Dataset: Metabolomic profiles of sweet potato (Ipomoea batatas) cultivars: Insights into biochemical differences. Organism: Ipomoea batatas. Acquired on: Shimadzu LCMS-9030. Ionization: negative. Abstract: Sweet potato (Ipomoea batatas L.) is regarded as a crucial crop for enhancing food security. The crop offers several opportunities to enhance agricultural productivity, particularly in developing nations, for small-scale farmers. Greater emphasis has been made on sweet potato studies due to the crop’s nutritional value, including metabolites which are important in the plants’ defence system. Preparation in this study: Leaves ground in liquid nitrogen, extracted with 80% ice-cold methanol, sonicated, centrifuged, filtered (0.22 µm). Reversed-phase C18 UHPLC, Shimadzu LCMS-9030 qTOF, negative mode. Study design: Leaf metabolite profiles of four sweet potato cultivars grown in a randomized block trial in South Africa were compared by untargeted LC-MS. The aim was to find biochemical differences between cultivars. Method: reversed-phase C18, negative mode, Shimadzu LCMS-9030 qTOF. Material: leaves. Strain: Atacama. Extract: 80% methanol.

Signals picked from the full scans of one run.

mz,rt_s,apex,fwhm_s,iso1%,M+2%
561.0352,398,3.6e3,5,-,-
577.1755,398,3.2e3,2,-,-
560.5290,398,2.4e3,5,-,-
560.5866,398,2.1e3,6,157,-
560.6126,398,1.7e3,5,-,-
551.9568,398,1.7e3,3,-,-
450.2641,398,1.4e3,9,-,-
593.3525,398,1.1e3,4,-,-
494.1373,398,1.0e3,13,-,-
550.7121,398,1.0e3,14,-,-
560.8413,398,3.7e3,7,-,-
560.2247,398,2.7e3,4,86,-
561.8964,398,2.3e3,6,-,-
549.9809,398,2.1e3,4,-,-
561.1067,398,2.1e3,7,-,-
551.8388,398,1.9e3,2,-,-
249.1498,398,1.8e3,5,-,-
560.5014,398,1.8e3,5,-,-
608.2298,398,1.7e3,11,-,-
557.0679,398,1.7e3,2,-,-
552.3689,398,1.2e3,6,-,-
839.5011,398,1.2e3,7,-,-
550.9620,398,1.1e3,6,-,-
563.4860,398,1.1e3,3,-,-
552.9592,398,1.0e3,3,-,-
511.2095,398,9.7e2,9,-,-
278.2210,398,3.6e3,7,-,-
561.0694,398,2.6e3,7,-,-
567.1971,398,2.4e3,4,-,-
561.9761,398,2.1e3,6,57,-
550.8775,398,1.9e3,5,-,-
501.1452,398,1.7e3,14,-,-
551.8885,398,1.3e3,5,-,-
555.1835,398,1.0e3,1,-,-
562.9101,398,9.7e2,3,-,-
277.1580,399,4.0e3,1,-,-
559.7816,399,3.9e3,5,-,-
570.2816,399,2.2e3,6,-,-
549.9421,399,1.5e3,2,-,-
631.2436,399,1.4e3,8,59,-
550.9333,399,1.1e3,8,-,-
556.4605,399,1.0e3,2,80,-
552.4099,399,9.9e2,6,52,-
614.2355,399,4.3e3,7,-,-
957.5369,399,2.5e3,9,-,-
627.3008,399,2.3e3,7,41,-
551.8507,399,2.2e3,2,-,-
863.4502,399,2.0e3,7,50,-
562.0376,399,1.6e3,7,-,-
130.9437,399,1.6e3,9,-,-
550.7676,399,1.2e3,7,-,-
556.7042,399,1.0e3,2,-,-
560.8934,399,3.0e3,3,-,-
549.8497,399,1.7e3,1,-,-
529.1984,399,1.5e3,12,-,-
577.0751,399,1.2e3,2,-,-
550.8271,399,1.2e3,3,-,-
552.9272,399,1.1e3,6,-,-
934.5290,399,1.1e3,5,-,-
654.2374,399,1.1e3,16,-,-
550.7399,399,1.1e3,8,-,-
538.3162,399,9.9e2,5,-,-
550.9098,399,2.0e3,3,-,-
557.1702,399,1.6e3,4,-,-
562.9155,399,1.5e3,6,-,-
557.2957,399,1.5e3,2,-,-
562.8506,399,1.4e3,2,-,-
312.1722,400,4.2e3,12,-,-
577.1306,400,2.3e3,2,-,-
577.3139,400,2.1e3,4,-,-
562.9509,400,1.5e3,14,-,-
561.5515,400,1.3e3,5,-,-
551.8047,400,1.2e3,3,-,-
507.2977,400,3.0e3,4,31,-
577.1579,400,2.7e3,3,-,-
958.5403,400,1.5e3,7,-,-
554.9091,400,1.2e3,2,-,-
112.9852,400,1.1e3,16,-,-
827.4892,400,1.1e3,6,-,-
489.1805,400,1.0e3,6,-,-
776.3578,400,1.3e3,5,-,-
791.3701,400,3.3e3,4,47,-
479.2427,400,2.3e3,8,-,-
559.2195,400,1.8e3,4,-,-
565.3173,400,1.4e3,6,-,-
571.2870,400,1.1e3,5,-,-
561.7810,400,1.0e3,8,-,-
807.5284,401,2.1e3,3,48,-
559.6652,401,2.0e3,2,-,-
759.3593,401,1.8e3,4,40,-
773.3760,401,1.8e3,3,-,-
631.3077,401,1.6e3,7,-,-
473.2318,401,1.1e3,3,-,-
563.1064,401,1.1e3,13,-,-
740.3721,401,1.0e3,4,-,-
775.3536,401,3.7e3,4,-,-
293.2124,401,1.9e3,6,-,-
551.0257,401,1.7e3,2,-,-
615.2904,401,1.1e3,15,-,-
325.2183,401,1.1e3,5,-,-
334.2393,401,9.7e2,5,-,-
579.1528,401,2.5e3,2,-,-
515.2003,401,1.5e3,10,-,-
597.2333,401,1.3e3,7,-,-
610.2370,401,1.3e3,13,-,-
635.2475,401,9.8e2,8,-,-
563.8942,401,9.7e2,2,52,-
630.3039,401,4.2e3,9,-,-
678.3805,401,3.0e3,5,32,-
277.1577,401,2.1e3,2,-,-
565.3219,401,1.5e3,6,-,-
989.5551,401,1.4e3,5,42,-
522.2753,402,3.8e3,7,-,-
614.2872,402,2.9e3,11,-,-
828.4883,402,1.3e3,7,47,-
535.3136,402,2.3e3,7,36,-
809.3298,402,1.2e3,8,-,-
695.3424,402,1.3e3,8,-,-
579.9749,402,1.1e3,2,-,-
952.4994,402,1.1e3,7,52,-
397.2272,402,3.0e3,6,23,-
580.1695,402,2.2e3,3,-,-
595.9696,402,1.5e3,4,-,-
660.2653,402,1.5e3,31,-,-
560.1754,402,1.4e3,1,-,-
579.0534,402,1.2e3,1,-,-
795.3128,402,1.2e3,9,-,-
580.2214,402,1.1e3,2,95,-
560.0216,402,1.0e3,2,-,-
581.1475,403,1.2e3,3,-,-
560.4455,403,9.9e2,3,-,-
531.3085,403,1.9e3,6,-,-
634.2468,403,1.7e3,9,-,-
596.3720,403,1.9e3,6,-,-
579.0905,403,1.8e3,5,-,-
579.7722,403,1.4e3,3,56,-
602.2157,403,1.4e3,1,-,-
597.5982,403,1.0e3,3,-,-
990.5938,403,1.5e3,3,-,-
598.0698,403,1.3e3,9,-,-
580.9224,403,1.1e3,10,-,-
559.8800,403,1.0e3,1,-,-
629.2280,403,9.8e2,6,-,-
595.8950,404,2.8e3,6,110,-
580.0633,404,1.6e3,3,-,-
580.8821,404,1.5e3,2,-,-
597.2405,404,1.4e3,3,-,-
596.4879,404,1.3e3,1,-,-
525.2849,404,9.7e2,6,-,-
596.8666,404,2.9e3,8,-,-
993.5977,404,2.6e3,4,55,-
595.7721,404,2.1e3,7,-,-
599.3004,404,1.7e3,10,-,-
597.4093,404,1.7e3,9,-,-
313.1674,404,1.5e3,11,-,-
580.0105,404,1.4e3,2,-,-
595.8367,404,3.0e3,6,96,-
595.8052,404,2.5e3,7,127,-
579.8009,404,2.1e3,1,136,-
598.0365,404,1.4e3,8,60,-
277.1609,404,1.1e3,2,-,-
596.1989,404,2.4e3,5,-,-
597.1015,404,2.0e3,8,52,-
596.0577,404,1.9e3,7,-,-
597.5301,404,1.5e3,7,78,-
595.6055,404,1.4e3,7,-,-
597.9546,404,1.3e3,7,-,-
605.1858,404,1.1e3,6,-,-
581.0717,404,1.1e3,5,-,-
595.6820,405,2.1e3,5,-,-
579.8920,405,1.8e3,2,-,-
596.7756,405,1.6e3,6,-,-
649.2727,405,1.2e3,10,-,-
559.8081,405,1.2e3,2,-,-
580.9754,405,2.1e3,3,-,-
595.6541,405,1.6e3,5,120,-
598.0062,405,1.2e3,7,68,-
595.8757,405,1.1e3,1,-,-
459.2315,405,1.0e3,6,-,-
596.9179,405,3.3e3,3,30,-
696.2182,405,2.3e3,9,-,-
597.0664,405,2.2e3,7,54,-
596.1111,405,2.0e3,6,-,-
597.4970,405,1.4e3,3,55,-
594.9578,405,1.2e3,1,-,-
595.5053,405,1.2e3,3,-,-
279.1680,405,2.6e3,6,-,-
595.7142,405,2.2e3,4,-,-
393.2766,405,2.0e3,6,-,-
596.8046,405,1.8e3,10,113,-
596.6023,405,1.5e3,7,-,-
691.3529,405,1.4e3,6,-,-
597.2347,405,1.3e3,5,93,-
908.5084,405,2.4e3,6,-,-
407.2925,405,2.0e3,5,32,-
597.3695,405,1.5e3,5,-,-
701.3892,405,1.4e3,7,-,-
580.8918,405,1.1e3,3,-,-
596.9790,406,2.5e3,7,-,-
596.0838,406,2.4e3,6,-,-
596.5439,406,1.4e3,7,-,-
580.8088,406,1.1e3,6,-,-
579.9337,406,1.1e3,2,-,-
689.3534,406,3.1e3,6,41,-
595.1029,406,2.8e3,4,-,-
531.1469,406,1.4e3,9,-,-
579.9196,406,9.8e2,3,-,-
597.0058,406,3.6e3,7,-,-
463.2476,406,2.5e3,10,-,-
595.9250,406,2.2e3,7,85,-
697.2174,406,1.5e3,10,-,-
598.1814,406,1.5e3,1,-,-
596.8334,406,1.9e3,7,45,-
595.9493,406,1.8e3,3,-,-
597.2083,406,1.6e3,2,-,-
579.0596,406,1.3e3,2,-,-
659.2616,407,4.1e3,36,-,-
407.2214,407,2.5e3,9,26,-
694.2084,407,1.7e3,8,-,-
579.8699,407,1.1e3,2,-,-
654.2500,407,1.1e3,7,-,-
731.2646,407,2.4e3,8,-,-
653.3764,407,1.6e3,5,-,-
595.2356,407,3.0e3,3,-,-
597.0340,407,2.9e3,2,-,-
596.0288,407,2.9e3,7,-,-
597.9817,407,1.2e3,8,-,-
869.3753,407,2.2e3,9,43,-
597.4701,407,1.5e3,4,-,-
441.2538,407,1.3e3,7,-,-
597.9015,407,1.2e3,8,-,-
580.4471,407,9.7e2,2,-,-
715.2516,407,2.8e3,9,-,-
596.6872,407,9.7e2,4,-,-
653.2491,408,2.0e3,9,-,-
580.0638,408,2.0e3,1,-,-
579.8827,408,1.2e3,3,101,-
655.2468,408,9.6e2,8,-,-
134.8943,408,3.3e3,10,-,-
596.9486,408,2.5e3,10,74,-
580.1974,408,2.0e3,3,-,-
596.7441,408,1.8e3,7,-,-
581.4344,408,1.3e3,1,-,-
580.1754,408,2.0e3,1,-,-
749.3959,408,1.1e3,4,-,-
579.7931,408,1.9e3,3,-,-
596.8961,408,1.8e3,4,-,-
716.2538,408,1.1e3,8,-,-
579.9700,408,1.1e3,3,-,-
581.3759,408,1.1e3,10,-,-
580.9525,408,1.0e3,8,-,-
637.2453,408,1.0e3,6,-,-
421.2278,409,3.9e3,7,29,-
596.4598,409,2.4e3,3,-,-
699.2497,409,1.8e3,7,-,-
567.2861,409,2.4e3,7,33,-
583.2894,409,1.9e3,10,-,-
596.2518,409,1.4e3,3,-,-
611.3218,409,1.3e3,3,38,-
538.3160,409,1.1e3,5,-,-
580.8402,409,1.0e3,4,109,-
581.9605,409,9.7e2,2,-,-
439.2475,409,2.6e3,5,-,-
515.3234,409,2.2e3,4,-,-
613.3010,409,1.9e3,3,-,-
615.2473,409,1.4e3,4,50,-
395.2212,409,1.3e3,5,-,-
580.0020,409,1.1e3,3,-,-
576.3316,410,4.2e3,10,39,-
596.0029,410,2.2e3,1,-,-
572.2978,410,1.5e3,2,-,-
408.2767,410,1.4e3,3,-,-
136.8915,410,1.3e3,10,-,-
580.2265,410,1.2e3,4,-,-
581.4128,410,1.6e3,3,-,-
612.2530,410,1.4e3,4,-,-
598.1286,410,1.0e3,3,-,-
348.2548,410,1.9e3,4,29,-
580.8792,410,1.1e3,2,-,-
596.6295,410,1.1e3,2,-,-
581.1443,410,9.7e2,9,-,-
553.2714,410,3.5e3,3,-,-
604.2350,410,2.1e3,3,-,-
575.2609,411,1.9e3,4,-,-
581.1129,411,1.4e3,3,-,-
909.5119,411,1.2e3,10,-,-
605.2377,411,1.1e3,3,-,-
595.1001,411,2.0e3,2,-,-
506.3140,411,1.7e3,18,-,-
598.1791,411,1.4e3,1,-,-
574.2545,411,1.3e3,5,-,-
477.8399,411,1.2e3,4,77,-
476.7792,411,1.1e3,2,-,-
293.1796,412,4.2e3,8,20,-
953.5664,412,3.8e3,4,52,-
962.5645,412,2.8e3,10,-,-
481.8172,412,2.5e3,1,-,-
445.7619,412,2.3e3,1,-,-
877.4666,412,2.1e3,4,49,-
984.5615,412,1.7e3,5,49,-
597.1762,412,1.6e3,12,-,-
450.2674,412,1.5e3,7,-,-
478.1404,412,1.0e3,2,-,-
481.2157,412,2.3e3,1,-,-
485.2759,412,1.8e3,8,-,-
998.5735,412,1.6e3,6,58,-
596.3716,412,1.2e3,4,-,-
477.9001,412,1.1e3,7,-,-
477.6602,412,1.1e3,7,-,-
445.0828,412,9.7e2,1,-,-
607.2000,412,3.3e3,14,47,-
445.8757,412,2.9e3,1,-,-
975.5474,412,2.3e3,5,52,-
945.5096,412,1.4e3,6,-,-
477.8145,412,1.3e3,6,-,-
477.7640,412,1.1e3,7,-,-
980.5278,412,4.3e3,6,43,20
477.8690,412,1.2e3,6,-,-
953.5180,412,9.7e2,2,-,-
446.6984,413,2.5e3,13,-,-
596.1555,413,1.9e3,2,-,-
476.6785,413,1.1e3,2,-,-
477.9658,413,1.0e3,6,-,-
944.5065,413,2.9e3,6,-,-
596.0576,413,2.0e3,3,-,-
482.3354,413,1.5e3,1,-,-
479.1812,413,9.7e2,2,-,-
446.6724,413,2.8e3,12,-,-
481.1699,413,2.3e3,1,-,-
951.5535,413,1.4e3,6,-,-
447.5541,413,1.3e3,1,-,-
894.4915,413,1.1e3,9,-,-
483.4063,413,9.9e2,2,-,-
446.0003,413,2.5e3,11,-,-
481.1219,413,1.9e3,2,-,-
447.6394,413,1.7e3,8,-,-
595.7945,413,1.2e3,2,-,-
484.1836,413,1.1e3,1,-,-
445.8815,414,2.4e3,10,-,-
278.2211,414,2.4e3,10,-,-
446.6271,414,2.1e3,12,-,-
479.2884,414,2.0e3,8,-,-
446.4948,414,1.8e3,13,-,-
279.2325,414,1.5e3,12,-,-
447.6687,414,1.4e3,2,-,-
477.6335,414,9.7e2,3,-,-
445.9475,414,2.8e3,10,-,-
445.6040,414,2.4e3,12,-,-
579.2300,414,1.7e3,5,-,-
477.1575,414,1.2e3,3,-,-
476.7582,414,1.1e3,3,-,-
482.1258,414,3.0e3,4,-,-
595.2110,414,2.7e3,4,-,-
446.6001,414,2.6e3,12,-,-
446.8373,414,2.1e3,10,-,-
447.2041,414,1.7e3,12,-,-
990.5438,414,2.6e3,7,-,-
481.4524,414,2.3e3,5,-,-
481.6398,414,2.3e3,3,-,-
447.0359,414,1.6e3,12,-,-
447.6101,414,1.6e3,12,-,-
483.3623,414,1.5e3,5,-,-
448.0138,414,1.1e3,12,-,-
479.1884,414,1.0e3,2,-,-
995.6136,414,3.8e3,5,55,-
481.8012,414,3.4e3,9,-,-
481.5435,414,3.1e3,2,119,-
446.0225,414,2.8e3,11,-,-
445.6212,414,2.0e3,11,-,-
447.0018,414,1.7e3,13,-,-
446.5472,414,1.5e3,12,-,-
477.7386,414,1.1e3,5,-,-
915.4783,414,1.1e3,3,-,-
447.5812,415,2.1e3,9,-,-
447.7196,415,1.2e3,9,-,-
953.5196,415,1.0e3,4,-,-
481.1605,415,2.8e3,2,88,-
446.6472,415,2.4e3,12,-,-
476.1826,415,2.3e3,2,-,-
478.8653,415,1.2e3,2,57,-
443.5760,415,1.1e3,2,-,-
477.6892,415,1.1e3,7,-,-
572.1012,415,9.8e2,13,-,-
445.7866,415,3.6e3,10,-,-
606.0795,415,2.1e3,12,36,-
446.8953,415,1.2e3,12,-,-
481.1399,415,2.9e3,2,-,-
482.1534,415,2.8e3,3,68,-
447.5455,415,1.8e3,1,-,-
447.0692,415,1.6e3,12,-,-
482.4632,415,1.3e3,5,-,-
447.1229,415,1.1e3,7,-,-
478.6660,415,1.1e3,6,-,-
448.0814,415,1.0e3,12,-,-
966.5765,416,3.9e3,8,-,-
445.5760,416,3.7e3,11,-,-
481.9970,416,3.1e3,7,-,-
481.8501,416,3.0e3,7,98,-
278.1630,416,2.8e3,1,-,-
447.1736,416,1.5e3,11,-,-
